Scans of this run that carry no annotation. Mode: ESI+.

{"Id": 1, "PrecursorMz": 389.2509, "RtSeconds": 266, "peak_mz": [117.0828, 147.0924, 149.0287, 149.9727, 150.0262, 151.0334, 165.9946, 172.0335, 175.0289, 178.0264, 178.1352, 188.0400, 197.1174, 205.1312, 206.1375, 208.0512, 212.0353, 212.8987, 216.1420, 221.0321, 242.1501, 246.9214, 247.9314, 252.0517, 254.9221, 264.0636, 269.0777, 276.1536, 290.0492, 303.1877, 321.1928, 324.2388, 347.2400, 387.0383, 387.2342, 389.2513], "I": [18, 10, 78, 13, 11, 16, 10, 10, 13, 11, 12, 14, 11, 22, 14, 13, 14, 16, 16, 10, 14, 10, 14, 11, 17, 15, 13, 13, 17, 15, 11, 14, 11, 13, 10, 100]}

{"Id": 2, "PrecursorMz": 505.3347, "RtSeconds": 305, "peak_mz": [84.0904, 120.0871, 135.0110, 148.9716, 213.0614, 213.1136, 230.1527, 232.8930, 245.1850, 246.1134, 252.0835, 262.1133, 269.1465, 280.9777, 298.8666, 305.8173, 319.0948, 336.9718, 337.2236, 339.2123, 347.1515, 354.9764, 359.1702, 363.9952, 373.2116, 390.8849, 391.0775, 396.1451, 419.2129, 432.0982, 442.9795, 446.2656, 446.9209, 472.2183, 500.9178, 505.3355], "I": [15, 13, 11, 11, 10, 13, 14, 9, 8, 7, 8, 8, 9, 7, 10, 8, 8, 10, 8, 9, 7, 7, 7, 8, 7, 8, 7, 9, 7, 8, 8, 9, 8, 7, 12, 100]}

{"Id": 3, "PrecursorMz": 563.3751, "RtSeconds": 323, "peak_mz": [87.1077, 120.0847, 132.0113, 134.0310, 135.0801, 136.9950, 171.0336, 187.1088, 189.9965, 207.0116, 235.1244, 251.0993, 267.9505, 277.2122, 298.1380, 300.1596, 323.9666, 324.1240, 337.1755, 339.1787, 341.9520, 357.1513, 362.2483, 363.1734, 367.9836, 373.2800, 380.9889, 404.0967, 412.7740, 423.0221, 426.0037, 451.1534, 462.8476, 507.2185, 514.2355, 563.3750], "I": [9, 9, 13, 12, 12, 13, 10, 12, 13, 10, 11, 9, 11, 9, 11, 10, 9, 10, 11, 10, 10, 10, 10, 12, 9, 11, 10, 9, 9, 11, 11, 9, 12, 10, 9, 100]}

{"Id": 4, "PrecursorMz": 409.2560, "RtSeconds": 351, "peak_mz": [97.9749, 107.0610, 108.0401, 113.0617, 118.0030, 128.9961, 131.0075, 136.0754, 141.0755, 150.9236, 160.0486, 163.1489, 201.0833, 204.1731, 208.9698, 230.1134, 230.8195, 236.9785, 239.1406, 267.0632, 269.1378, 273.0902, 291.1099, 297.1815, 299.0761, 331.2128, 337.1990, 341.1956, 343.1554, 345.1135, 375.1415, 375.1723, 375.2224, 387.1717, 391.2423, 409.2542], "I": [7, 6, 10, 7, 7, 7, 9, 6, 8, 8, 14, 10, 7, 6, 9, 8, 6, 7, 11, 6, 6, 6, 6, 6, 8, 9, 9, 7, 6, 6, 6, 10, 8, 7, 6, 100]}

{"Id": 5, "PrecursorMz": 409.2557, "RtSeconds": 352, "peak_mz": [98.8661, 117.0764, 121.0736, 121.1042, 122.9442, 147.0852, 160.8871, 167.0309, 178.0052, 179.0517, 179.0809, 219.1773, 226.0936, 241.0811, 241.1028, 242.9086, 267.2549, 268.1493, 269.1369, 277.0993, 283.1241, 295.1427, 297.0856, 309.1563, 310.8327, 333.3760, 338.2791, 339.1535, 339.2251, 363.1687, 382.4535, 385.0079, 388.9848, 390.2796, 391.1755, 409.2561], "I": [8, 10, 14, 8, 15, 9, 9, 14, 8, 7, 8, 9, 10, 7, 11, 13, 11, 9, 9, 7, 8, 10, 13, 7, 10, 9, 10, 10, 11, 8, 12, 7, 12, 8, 8, 100]}

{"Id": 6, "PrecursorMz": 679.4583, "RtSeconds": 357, "peak_mz": [110.0793, 110.1055, 127.0395, 161.9780, 167.0488, 184.0757, 201.0935, 247.0901, 253.0752, 281.2808, 307.0905, 317.0772, 342.1802, 348.9868, 369.1899, 373.9835, 377.1732, 380.1090, 393.1515, 395.1721, 396.9443, 400.9863, 419.3061, 422.0459, 426.2667, 439.2092, 466.8466, 481.1931, 481.3152, 488.1732, 503.2558, 509.8144, 528.2591, 643.3171, 675.4653, 679.4565], "I": [13, 14, 10, 11, 10, 11, 14, 15, 12, 10, 12, 11, 10, 12, 11, 15, 10, 13, 10, 16, 12, 13, 14, 12, 11, 10, 11, 16, 12, 14, 12, 10, 10, 12, 13, 100]}

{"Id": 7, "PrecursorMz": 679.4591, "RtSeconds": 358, "peak_mz": [129.1066, 160.1239, 182.1099, 183.8819, 184.0749, 227.0329, 229.0290, 230.9734, 239.0975, 243.1347, 263.0373, 273.0539, 283.1172, 293.1652, 308.9149, 311.1269, 315.2110, 341.1733, 367.1988, 367.2330, 376.2394, 385.7296, 409.2520, 419.1554, 472.3732, 501.2865, 543.0496, 579.3373, 583.2193, 585.0112, 605.2272, 619.6801, 637.2659, 647.1443, 662.1632, 679.4598], "I": [8, 8, 10, 8, 9, 11, 8, 9, 9, 9, 9, 11, 9, 9, 8, 8, 10, 13, 8, 8, 9, 10, 18, 10, 8, 8, 10, 10, 9, 11, 9, 9, 10, 9, 9, 100]}

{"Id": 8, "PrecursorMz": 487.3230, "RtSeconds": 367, "peak_mz": [123.1249, 140.0762, 142.9538, 143.0013, 155.0884, 175.0315, 184.0780, 184.8941, 190.9706, 195.0826, 215.1174, 229.0771, 229.1223, 237.1864, 255.0490, 264.9720, 265.1176, 268.1264, 276.9899, 284.9296, 297.1779, 308.8800, 313.2659, 343.2473, 368.9072, 375.0143, 376.1777, 382.2084, 385.2261, 405.1765, 432.2051, 445.2883, 457.2711, 460.1363, 485.2480, 487.3214], "I": [14, 9, 15, 9, 11, 13, 9, 9, 12, 16, 10, 10, 14, 13, 10, 8, 9, 11, 10, 8, 9, 11, 8, 9, 11, 13, 8, 13, 12, 8, 10, 8, 8, 9, 8, 100]}

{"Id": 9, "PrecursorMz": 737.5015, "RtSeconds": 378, "peak_mz": [79.1053, 104.1140, 184.0763, 225.0817, 239.2054, 243.1319, 245.2286, 274.9529, 276.1671, 303.2400, 328.2065, 351.1824, 352.1881, 370.2070, 371.2136, 373.2193, 379.1373, 379.2418, 383.1539, 407.2395, 414.2825, 427.2198, 433.2485, 449.3701, 463.2164, 488.2703, 501.2561, 514.2410, 553.0181, 568.9642, 578.3339, 603.0441, 608.3668, 681.1218, 735.4377, 737.5001], "I": [12, 11, 14, 10, 12, 10, 12, 11, 11, 10, 11, 11, 12, 11, 14, 11, 13, 10, 10, 12, 11, 13, 11, 11, 11, 10, 15, 11, 10, 11, 11, 15, 13, 12, 11, 100]}

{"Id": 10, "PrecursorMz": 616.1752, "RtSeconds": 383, "peak_mz": [85.0298, 98.1028, 149.0128, 191.0092, 217.1222, 237.0734, 267.1705, 273.1002, 285.1412, 307.1116, 314.2661, 325.2062, 328.1487, 335.0805, 347.2587, 353.9097, 367.1724, 393.7865, 397.2377, 446.9333, 457.2417, 458.8839, 463.2375, 498.1587, 537.0770, 539.3413, 551.0001, 557.1684, 557.2235, 557.2798, 558.1691, 559.1678, 573.1774, 576.5852, 614.1735, 616.1744], "I": [8, 10, 9, 11, 9, 8, 8, 12, 9, 11, 10, 9, 9, 12, 10, 9, 8, 9, 8, 10, 9, 10, 11, 8, 10, 9, 9, 21, 17, 9, 17, 8, 8, 10, 12, 100]}

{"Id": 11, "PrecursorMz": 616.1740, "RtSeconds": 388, "peak_mz": [88.9183, 109.1170, 110.0783, 112.8989, 127.0237, 140.9762, 183.0285, 189.1127, 222.0083, 234.8747, 278.0164, 289.0310, 314.1496, 315.1368, 337.1025, 363.1797, 366.2509, 440.9061, 451.9012, 464.2687, 496.2433, 498.1452, 499.1569, 527.2086, 532.7411, 555.1725, 556.1658, 557.1628, 557.2291, 558.1669, 580.3951, 602.1453, 607.5915, 614.1838, 614.2883, 616.1749], "I": [4, 5, 4, 4, 4, 4, 5, 4, 4, 4, 5, 5, 5, 4, 7, 4, 4, 4, 4, 4, 4, 5, 6, 6, 4, 9, 6, 43, 4, 10, 4, 4, 4, 7, 4, 100]}

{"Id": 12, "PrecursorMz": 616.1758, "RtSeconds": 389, "peak_mz": [117.0785, 142.9420, 159.0819, 184.0750, 189.0718, 255.1666, 277.0000, 284.2725, 305.1396, 305.2050, 337.1030, 338.1000, 343.1297, 380.8419, 384.2010, 411.2654, 419.1638, 435.4639, 441.2404, 469.1819, 485.0950, 498.1410, 499.1529, 531.1965, 547.8410, 555.1597, 556.1728, 557.1631, 558.1717, 559.1686, 561.2614, 591.2545, 601.1550, 613.9637, 614.1809, 616.1744], "I": [4, 3, 3, 3, 3, 3, 3, 3, 4, 3, 7, 3, 3, 3, 3, 3, 3, 3, 4, 3, 3, 3, 5, 3, 3, 3, 5, 25, 9, 8, 3, 3, 3, 4, 7, 100]}

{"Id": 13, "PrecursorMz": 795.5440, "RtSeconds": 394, "peak_mz": [52.0379, 79.0840, 86.0703, 120.0864, 128.0587, 169.1363, 175.1369, 184.0781, 185.0781, 242.1503, 252.1623, 295.1155, 320.1750, 331.1261, 335.2079, 365.1489, 373.0962, 406.2059, 407.2803, 425.0612, 428.9182, 444.2269, 482.2623, 517.3242, 584.3293, 588.0496, 588.9562, 608.2097, 616.1808, 652.3284, 665.0007, 724.2994, 737.2173, 754.1257, 775.3605, 795.5438], "I": [8, 8, 8, 14, 9, 8, 11, 16, 8, 10, 10, 9, 8, 9, 8, 9, 8, 10, 12, 7, 8, 11, 11, 10, 8, 8, 8, 8, 21, 9, 9, 8, 9, 11, 10, 100]}

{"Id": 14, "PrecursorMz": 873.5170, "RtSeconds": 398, "peak_mz": [104.1149, 106.9129, 184.0758, 193.0804, 244.0343, 266.1186, 309.1071, 315.1016, 317.1432, 318.1611, 329.0816, 335.1575, 381.1947, 440.6891, 447.4710, 485.2041, 496.0220, 513.0779, 525.4346, 536.3673, 539.2637, 540.2819, 548.2920, 566.3160, 582.3507, 588.3141, 595.3304, 595.9655, 596.3307, 597.3416, 613.1409, 626.9905, 730.3458, 780.0107, 836.1650, 836.4898], "I": [10, 6, 7, 6, 7, 7, 9, 7, 11, 7, 7, 14, 8, 8, 8, 6, 8, 7, 9, 8, 17, 7, 13, 12, 8, 7, 100, 8, 30, 19, 7, 9, 7, 8, 7, 7]}

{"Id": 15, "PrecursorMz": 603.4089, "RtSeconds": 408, "peak_mz": [153.0037, 184.0086, 184.0775, 188.0917, 189.1126, 197.1228, 210.9454, 219.0152, 219.1446, 238.1148, 243.0323, 248.7989, 264.9912, 277.2181, 311.0742, 315.1790, 319.0871, 333.2086, 334.2146, 335.2220, 339.3069, 341.3054, 344.1574, 384.1888, 386.9288, 391.2555, 415.2128, 453.7115, 454.1519, 471.1554, 498.2423, 503.2197, 504.1075, 523.3996, 555.1413, 603.4087], "I": [10, 11, 23, 12, 11, 12, 13, 8, 15, 9, 11, 10, 10, 8, 10, 11, 10, 9, 9, 13, 11, 9, 8, 10, 14, 10, 11, 12, 9, 10, 9, 9, 12, 8, 9, 100]}

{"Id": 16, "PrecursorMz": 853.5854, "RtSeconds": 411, "peak_mz": [104.1148, 105.1128, 117.1193, 184.0778, 185.0779, 203.1036, 371.1688, 375.1374, 439.2339, 459.2405, 461.2497, 461.7152, 467.1256, 481.2233, 495.1944, 499.0725, 518.3205, 518.7396, 518.9479, 519.2460, 529.3284, 538.3948, 570.2758, 597.2579, 600.8751, 638.7520, 643.3571, 734.4018, 796.5526, 808.0161, 809.0052, 814.4250, 814.9925, 828.4058, 831.4466, 853.5875], "I": [10, 11, 12, 17, 20, 10, 10, 11, 10, 23, 10, 12, 12, 11, 12, 13, 17, 13, 11, 10, 10, 10, 9, 12, 11, 13, 14, 9, 11, 9, 9, 11, 12, 9, 10, 100]}

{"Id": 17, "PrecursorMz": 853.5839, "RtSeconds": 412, "peak_mz": [104.1154, 116.9301, 146.9936, 176.0376, 184.0775, 262.1130, 291.2217, 295.1699, 308.0911, 333.1364, 363.1875, 393.2461, 417.7689, 451.2255, 459.0199, 459.2547, 498.3403, 507.0265, 518.3163, 519.3060, 520.3348, 540.3940, 568.4089, 589.1246, 616.1868, 636.4233, 697.0725, 705.1677, 721.1353, 778.2964, 792.2333, 799.5236, 817.9464, 834.3441, 850.3305, 853.5827], "I": [9, 7, 10, 11, 14, 9, 10, 10, 8, 8, 10, 7, 7, 7, 11, 7, 10, 11, 14, 8, 8, 9, 7, 10, 7, 7, 8, 7, 7, 8, 7, 11, 7, 11, 7, 100]}

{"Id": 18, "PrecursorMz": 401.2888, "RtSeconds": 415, "peak_mz": [97.1131, 119.0546, 135.0871, 149.0394, 149.1025, 184.0772, 185.0807, 194.1260, 195.9164, 200.0529, 223.1115, 233.1901, 243.1410, 246.8808, 261.0424, 262.0229, 284.0211, 291.1912, 296.1304, 296.2950, 296.8937, 297.2961, 305.1152, 319.1797, 319.3466, 333.1691, 336.1910, 337.2269, 339.0143, 340.2048, 343.2179, 363.8773, 399.2241, 399.2804, 399.3149, 401.2872], "I": [7, 8, 10, 13, 9, 24, 11, 8, 7, 8, 10, 12, 9, 6, 6, 7, 14, 5, 9, 50, 6, 11, 9, 9, 13, 11, 8, 12, 8, 8, 6, 8, 10, 7, 9, 100]}

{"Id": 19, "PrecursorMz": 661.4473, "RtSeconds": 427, "peak_mz": [137.0463, 184.0754, 185.0753, 189.0089, 209.1134, 211.2169, 218.1631, 231.8534, 243.1316, 250.0517, 293.2129, 298.1382, 319.2222, 344.2234, 349.2328, 349.9418, 355.2120, 362.2421, 365.2701, 378.2432, 415.0673, 416.2425, 417.2043, 475.1076, 485.2348, 521.3282, 526.3190, 544.2672, 561.4306, 584.3096, 588.2949, 598.0405, 602.3845, 612.3685, 619.3042, 661.4495], "I": [11, 51, 9, 9, 7, 8, 10, 9, 8, 7, 7, 11, 7, 9, 8, 9, 7, 8, 11, 7, 8, 7, 8, 10, 7, 7, 7, 8, 8, 8, 8, 11, 7, 10, 10, 100]}

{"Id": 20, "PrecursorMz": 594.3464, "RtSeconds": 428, "peak_mz": [90.9426, 99.0638, 107.0917, 111.0522, 112.0894, 115.0436, 124.0883, 125.0061, 129.0727, 153.1360, 173.0856, 184.0777, 185.0799, 189.0826, 237.1129, 247.2587, 266.2904, 292.1755, 300.0736, 308.2898, 313.2834, 322.1124, 331.1365, 331.1799, 339.2895, 349.2400, 363.2024, 374.2408, 382.1344, 411.3133, 412.3114, 453.3222, 454.3253, 455.3193, 479.3196, 573.2883], "I": [7, 5, 6, 6, 5, 9, 5, 8, 8, 5, 5, 100, 9, 9, 5, 6, 5, 5, 6, 10, 5, 5, 6, 6, 5, 8, 5, 5, 5, 13, 5, 36, 6, 9, 5, 5]}

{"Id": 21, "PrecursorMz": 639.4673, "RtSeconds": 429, "peak_mz": [80.9524, 98.0318, 98.9926, 99.0875, 115.0825, 125.0667, 146.0071, 155.1131, 168.0753, 182.0777, 184.0783, 185.0780, 186.0852, 199.0504, 205.1198, 239.2327, 251.1025, 258.2780, 299.1662, 313.2728, 321.2461, 339.2866, 346.1886, 349.2274, 362.0895, 371.9486, 373.1610, 399.2365, 401.1930, 407.0150, 413.3315, 482.7026, 495.3226, 517.2330, 558.3448, 635.4905], "I": [10, 15, 15, 12, 13, 12, 11, 11, 11, 11, 100, 9, 12, 13, 11, 11, 12, 14, 9, 10, 11, 9, 11, 30, 13, 9, 14, 13, 14, 10, 11, 11, 11, 10, 10, 11]}

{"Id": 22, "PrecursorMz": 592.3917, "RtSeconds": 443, "peak_mz": [73.9882, 97.1110, 109.1065, 118.1216, 119.0588, 121.1062, 125.0044, 140.0746, 155.0116, 161.1416, 169.1025, 173.0307, 184.0773, 185.0781, 195.0297, 201.0774, 219.0063, 251.0835, 259.1220, 266.2871, 291.2316, 304.1573, 335.1382, 339.2942, 341.3237, 350.9574, 377.2616, 388.1693, 389.1529, 445.2743, 463.1470, 477.2284, 478.2842, 508.2890, 530.3165, 589.2206], "I": [12, 9, 9, 9, 11, 9, 9, 12, 10, 10, 9, 8, 100, 9, 8, 9, 9, 8, 8, 10, 9, 12, 9, 8, 9, 11, 10, 10, 8, 11, 8, 9, 8, 8, 8, 9]}

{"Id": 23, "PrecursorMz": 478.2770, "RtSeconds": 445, "peak_mz": [85.1140, 88.0451, 95.0902, 97.1079, 98.9688, 98.9925, 110.0657, 120.0956, 124.1303, 158.0304, 180.1249, 190.1253, 202.1216, 208.0997, 215.0006, 222.1186, 226.1709, 227.2004, 245.0070, 247.2411, 251.0929, 262.1545, 271.0930, 285.2750, 295.0398, 299.6913, 310.3063, 316.2208, 341.3044, 341.3526, 341.3823, 363.1719, 407.2795, 422.2183, 458.9980, 478.2742], "I": [20, 11, 12, 16, 11, 17, 11, 12, 13, 13, 10, 12, 12, 12, 14, 13, 14, 9, 12, 16, 12, 10, 10, 9, 11, 10, 26, 10, 100, 10, 13, 11, 11, 11, 11, 39]}

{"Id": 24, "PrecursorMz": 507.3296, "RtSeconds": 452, "peak_mz": [95.0935, 109.1109, 115.0060, 124.0974, 125.0069, 134.8725, 140.0552, 153.0999, 163.1186, 184.0790, 185.0728, 186.0937, 195.0023, 197.0897, 199.0984, 211.1017, 220.8610, 235.1340, 277.2153, 298.1111, 299.1692, 317.1660, 319.2368, 335.1898, 350.3030, 357.2609, 367.3151, 367.3694, 414.9139, 432.9789, 435.2402, 445.2687, 447.2782, 477.2294, 492.9418, 507.3283], "I": [8, 7, 6, 10, 8, 6, 6, 8, 7, 7, 8, 6, 6, 7, 7, 6, 6, 8, 7, 7, 6, 7, 7, 6, 6, 6, 12, 6, 6, 6, 6, 7, 6, 7, 6, 100]}

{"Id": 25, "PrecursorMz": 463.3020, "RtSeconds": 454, "peak_mz": [83.0945, 111.0437, 121.1085, 145.1069, 149.0685, 157.1074, 162.9788, 163.9877, 164.9295, 172.1090, 184.0868, 185.1131, 191.1903, 198.0813, 199.0560, 209.0702, 220.0785, 222.1238, 247.1182, 254.1672, 259.2117, 268.2598, 269.1559, 271.2111, 288.1125, 295.8327, 337.1668, 339.2155, 341.1917, 342.2169, 357.2341, 367.3016, 392.1430, 416.8307, 461.2754, 463.2996], "I": [9, 9, 7, 10, 11, 7, 7, 7, 18, 7, 11, 8, 8, 10, 8, 9, 9, 9, 8, 8, 8, 10, 9, 9, 10, 8, 13, 10, 7, 8, 10, 7, 7, 9, 9, 100]}

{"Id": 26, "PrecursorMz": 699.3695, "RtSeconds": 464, "peak_mz": [99.0508, 105.0795, 109.1109, 127.8429, 133.0929, 141.1653, 147.0588, 151.1484, 155.1827, 173.0833, 179.1875, 184.0803, 185.0844, 234.0745, 263.1602, 347.2218, 358.1970, 375.2473, 376.2433, 379.0869, 379.2090, 380.2188, 393.2346, 395.3147, 409.8881, 428.2269, 432.9126, 439.2698, 439.3396, 440.3426, 512.4438, 536.8653, 601.4293, 618.0392, 654.2898, 695.4367], "I": [11, 10, 11, 10, 10, 11, 13, 9, 10, 11, 12, 28, 18, 13, 9, 9, 9, 9, 10, 9, 11, 9, 10, 12, 10, 11, 9, 9, 100, 41, 9, 9, 11, 10, 9, 10]}

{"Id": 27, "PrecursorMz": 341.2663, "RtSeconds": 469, "peak_mz": [96.0971, 105.0773, 107.0444, 131.0880, 155.0091, 214.0951, 235.1457, 237.0975, 259.2499, 267.2123, 282.2795, 288.1494, 296.2840, 323.2192, 326.3106, 338.2823, 341.2651], "I": [9, 4, 5, 6, 7, 6, 6, 7, 6, 7, 8, 6, 6, 5, 3, 3, 100]}

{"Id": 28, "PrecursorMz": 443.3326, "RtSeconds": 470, "peak_mz": [85.9854, 86.1033, 117.0998, 123.1181, 125.0053, 137.1346, 140.0737, 142.9394, 155.1106, 163.0370, 165.0924, 166.0943, 167.0743, 167.1026, 173.1065, 182.1313, 184.0757, 191.1820, 194.1187, 202.0934, 204.0961, 209.1419, 211.0868, 227.1376, 229.1251, 270.2297, 280.9738, 281.2438, 308.3001, 319.2933, 352.2433, 362.4147, 371.7530, 386.1705, 441.1814, 443.3312], "I": [10, 9, 13, 11, 13, 11, 12, 12, 8, 9, 29, 11, 10, 10, 12, 9, 9, 11, 9, 9, 13, 11, 12, 9, 12, 12, 9, 9, 10, 10, 11, 12, 11, 9, 10, 100]}

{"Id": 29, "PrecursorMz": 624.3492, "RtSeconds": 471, "peak_mz": [81.0812, 95.0924, 106.1169, 107.0526, 125.0110, 137.0694, 139.0288, 143.0558, 157.1147, 168.1164, 173.0847, 184.0755, 186.0894, 195.0990, 218.1980, 251.1559, 269.1407, 279.9052, 297.2520, 305.8722, 341.0702, 347.2205, 349.2835, 354.3075, 358.3279, 385.1125, 439.3358, 439.4002, 440.3464, 443.3383, 448.2867, 451.3474, 481.3558, 483.3600, 565.2704, 622.5033], "I": [8, 9, 9, 9, 8, 10, 7, 8, 10, 8, 14, 100, 8, 12, 9, 11, 9, 8, 18, 8, 8, 21, 8, 7, 8, 8, 33, 9, 8, 8, 8, 8, 11, 9, 9, 8]}

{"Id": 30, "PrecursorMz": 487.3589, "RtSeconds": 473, "peak_mz": [98.9847, 105.0366, 109.1128, 133.1076, 147.0846, 154.1245, 172.1899, 173.0648, 175.0841, 190.1117, 208.9782, 209.1219, 211.1043, 216.1068, 227.0958, 239.1036, 243.1006, 265.1111, 285.1007, 296.3184, 303.2118, 315.1263, 317.2081, 333.2778, 343.2229, 345.8485, 347.1991, 365.1333, 401.1652, 429.2719, 451.2338, 461.5401, 462.2878, 464.4144, 468.3208, 487.3621], "I": [13, 12, 12, 8, 12, 7, 11, 10, 15, 9, 10, 11, 11, 7, 7, 8, 9, 7, 9, 8, 8, 8, 9, 8, 11, 7, 9, 7, 7, 8, 8, 9, 8, 10, 12, 100]}

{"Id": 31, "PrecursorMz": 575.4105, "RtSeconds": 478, "peak_mz": [97.0720, 104.1382, 142.0380, 142.9538, 151.1165, 195.1104, 198.8795, 205.0574, 242.2894, 246.1007, 277.1720, 277.2150, 290.2170, 298.8939, 305.2444, 307.2558, 308.1854, 311.2563, 312.2641, 324.1458, 359.0663, 373.2381, 376.2436, 377.2522, 377.3006, 378.2511, 393.2658, 421.2296, 428.2554, 467.3107, 517.2787, 539.2903, 554.1914, 565.2713, 573.6389, 575.4097], "I": [8, 13, 7, 7, 9, 7, 7, 10, 10, 7, 11, 8, 7, 10, 10, 10, 7, 23, 7, 7, 7, 7, 18, 9, 9, 7, 7, 10, 6, 9, 7, 7, 13, 10, 7, 100]}

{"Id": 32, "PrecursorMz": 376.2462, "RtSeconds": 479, "peak_mz": [95.0926, 106.0740, 106.0925, 108.0876, 109.1110, 111.0481, 117.9619, 122.1015, 134.0979, 136.1199, 137.0998, 137.1208, 143.0928, 149.0637, 155.1100, 157.1062, 163.0753, 164.1100, 164.9948, 177.1179, 181.0574, 199.1095, 204.0964, 204.1220, 209.1221, 218.1279, 247.2308, 264.1204, 265.1317, 274.1852, 277.1025, 306.1056, 314.2872, 316.2259, 317.2260, 376.2456], "I": [9, 7, 6, 8, 7, 8, 6, 7, 8, 8, 16, 7, 12, 6, 6, 9, 8, 9, 6, 6, 6, 7, 22, 6, 6, 8, 6, 53, 8, 7, 7, 6, 7, 9, 10, 100]}

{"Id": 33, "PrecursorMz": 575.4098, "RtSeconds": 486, "peak_mz": [124.0904, 153.1340, 162.1423, 164.9359, 179.1205, 201.0886, 207.1116, 239.1311, 241.1085, 247.9404, 265.1335, 268.0122, 285.7721, 286.8316, 291.2349, 292.0394, 299.1144, 308.1814, 336.2562, 347.2396, 362.2103, 364.2675, 377.2576, 379.2602, 460.2509, 462.2831, 464.2212, 516.3265, 517.4136, 536.0032, 538.1776, 540.2501, 546.3337, 561.2820, 573.2478, 575.4108], "I": [14, 11, 15, 14, 10, 9, 12, 9, 14, 11, 14, 9, 10, 10, 15, 14, 11, 10, 14, 13, 12, 14, 13, 9, 15, 10, 10, 19, 16, 10, 14, 13, 10, 14, 10, 100]}

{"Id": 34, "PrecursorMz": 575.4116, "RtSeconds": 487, "peak_mz": [151.1091, 153.0996, 175.1393, 184.8725, 193.0390, 197.9834, 216.1507, 222.1209, 228.0854, 245.1441, 261.1194, 265.1473, 265.2082, 271.2208, 317.2151, 319.1795, 326.1744, 333.0927, 333.2306, 352.1763, 359.0774, 388.2439, 391.2696, 397.2293, 397.3403, 398.2323, 432.9161, 448.2197, 456.1622, 467.1858, 480.3952, 493.0116, 516.3338, 533.2184, 573.3572, 575.4097], "I": [12, 14, 14, 14, 12, 11, 14, 17, 12, 9, 10, 13, 12, 13, 9, 10, 10, 9, 14, 11, 15, 13, 10, 12, 9, 9, 11, 10, 14, 9, 11, 14, 13, 9, 23, 100]}

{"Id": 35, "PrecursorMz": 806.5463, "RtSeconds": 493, "peak_mz": [86.1071, 98.9946, 103.0438, 184.0168, 184.0757, 185.0791, 225.1143, 226.0816, 244.8767, 264.0313, 313.2738, 339.2944, 344.2278, 352.1990, 358.2419, 368.2930, 385.0547, 389.2436, 435.3269, 447.7488, 452.9416, 465.2375, 466.3143, 496.3455, 530.1935, 537.3903, 545.3638, 626.3439, 634.3891, 672.2117, 691.3848, 693.3567, 746.4115, 764.0657, 801.5823, 806.5557], "I": [13, 10, 10, 14, 100, 10, 9, 12, 10, 13, 9, 9, 10, 11, 13, 11, 12, 9, 10, 11, 10, 9, 9, 11, 9, 23, 11, 9, 10, 9, 9, 10, 9, 9, 11, 17]}

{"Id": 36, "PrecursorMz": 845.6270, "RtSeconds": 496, "peak_mz": [86.1070, 112.9200, 127.8674, 141.1698, 142.9513, 169.1076, 184.0756, 214.0341, 233.0351, 303.1597, 310.2438, 326.1527, 329.2617, 331.1219, 331.2230, 332.2263, 373.2339, 397.1539, 398.3154, 430.2565, 439.3398, 440.3259, 457.3090, 465.2970, 478.3316, 537.3932, 538.3972, 539.3884, 540.3889, 545.2936, 546.0411, 615.2688, 619.3680, 707.0634, 828.5542, 829.5673], "I": [5, 6, 8, 5, 6, 7, 56, 5, 5, 5, 6, 5, 5, 7, 35, 13, 5, 5, 6, 5, 6, 5, 6, 5, 9, 100, 37, 13, 6, 6, 5, 6, 5, 6, 5, 5]}

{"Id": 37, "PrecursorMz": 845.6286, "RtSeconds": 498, "peak_mz": [142.0260, 145.0934, 146.1224, 161.0861, 184.0773, 205.1425, 211.0984, 231.1092, 313.3220, 322.1980, 331.2224, 331.2884, 332.2216, 333.2377, 336.3220, 371.1898, 402.3005, 417.2486, 436.3265, 439.3379, 482.2877, 496.2299, 515.0111, 516.3201, 537.3953, 537.4716, 538.4002, 539.5668, 540.3926, 541.9501, 591.3601, 687.4764, 689.5057, 758.8155, 786.5472, 791.3769], "I": [10, 9, 8, 8, 100, 8, 9, 8, 8, 12, 25, 8, 10, 9, 8, 10, 8, 8, 9, 8, 9, 9, 9, 8, 88, 9, 38, 9, 9, 8, 9, 10, 10, 9, 8, 9]}

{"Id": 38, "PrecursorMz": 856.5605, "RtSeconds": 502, "peak_mz": [86.1071, 105.0773, 153.0996, 154.0628, 168.8235, 184.0086, 184.0759, 185.0775, 186.0729, 198.8625, 199.1065, 229.1132, 285.2450, 313.2728, 342.3050, 384.1811, 400.2539, 413.2628, 430.1577, 460.2086, 461.2838, 463.3354, 464.4228, 521.3597, 528.9991, 530.3487, 537.3824, 553.2181, 604.5132, 669.3127, 836.5446, 851.2751, 852.5447, 854.4659, 854.5518, 856.5685], "I": [6, 6, 8, 6, 7, 6, 100, 7, 6, 6, 5, 5, 6, 6, 8, 6, 6, 6, 6, 6, 6, 6, 6, 6, 6, 5, 15, 6, 6, 7, 10, 7, 11, 6, 16, 16]}

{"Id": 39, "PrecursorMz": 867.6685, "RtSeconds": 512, "peak_mz": [121.1085, 131.8744, 184.0742, 187.1171, 244.8922, 275.1964, 306.9128, 341.3129, 353.2661, 353.3263, 371.1671, 391.3129, 392.2454, 431.9820, 460.8700, 469.3668, 476.3867, 488.3531, 503.9426, 506.2791, 509.5360, 525.8220, 534.3449, 535.7369, 536.9384, 537.0288, 537.3937, 538.3983, 538.5379, 539.3965, 540.3907, 579.1891, 681.4321, 687.5090, 729.4490, 865.5533], "I": [2, 2, 10, 2, 2, 2, 2, 2, 4, 2, 2, 2, 2, 2, 2, 2, 2, 2, 2, 2, 2, 2, 2, 2, 2, 2, 100, 36, 2, 14, 2, 2, 2, 2, 2, 2]}

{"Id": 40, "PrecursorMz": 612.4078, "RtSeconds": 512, "peak_mz": [111.1235, 117.0978, 151.0774, 152.9079, 158.9715, 173.0779, 175.1390, 184.0788, 186.1243, 215.1407, 226.1203, 233.1825, 265.2503, 267.1118, 281.1073, 282.2778, 283.2792, 284.9195, 313.2748, 333.2464, 389.2569, 420.2672, 447.3449, 463.2928, 465.2973, 465.3574, 503.2601, 503.3435, 505.3361, 594.4292, 596.4761, 604.4109, 609.2930, 609.3506, 610.0460, 612.4037], "I": [14, 28, 12, 13, 13, 11, 12, 11, 14, 13, 13, 13, 12, 15, 11, 41, 12, 12, 12, 25, 15, 12, 11, 11, 14, 12, 11, 13, 19, 13, 11, 11, 11, 22, 11, 100]}

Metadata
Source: Mus musculus
Acquired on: maXis
Study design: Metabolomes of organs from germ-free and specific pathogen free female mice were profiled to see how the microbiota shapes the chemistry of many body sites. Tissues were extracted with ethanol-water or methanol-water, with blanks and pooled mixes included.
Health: healthy
Extract: ethanol-water (9:1)
Sex: female
Method: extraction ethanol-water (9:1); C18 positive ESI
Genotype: specific pathogen free
Data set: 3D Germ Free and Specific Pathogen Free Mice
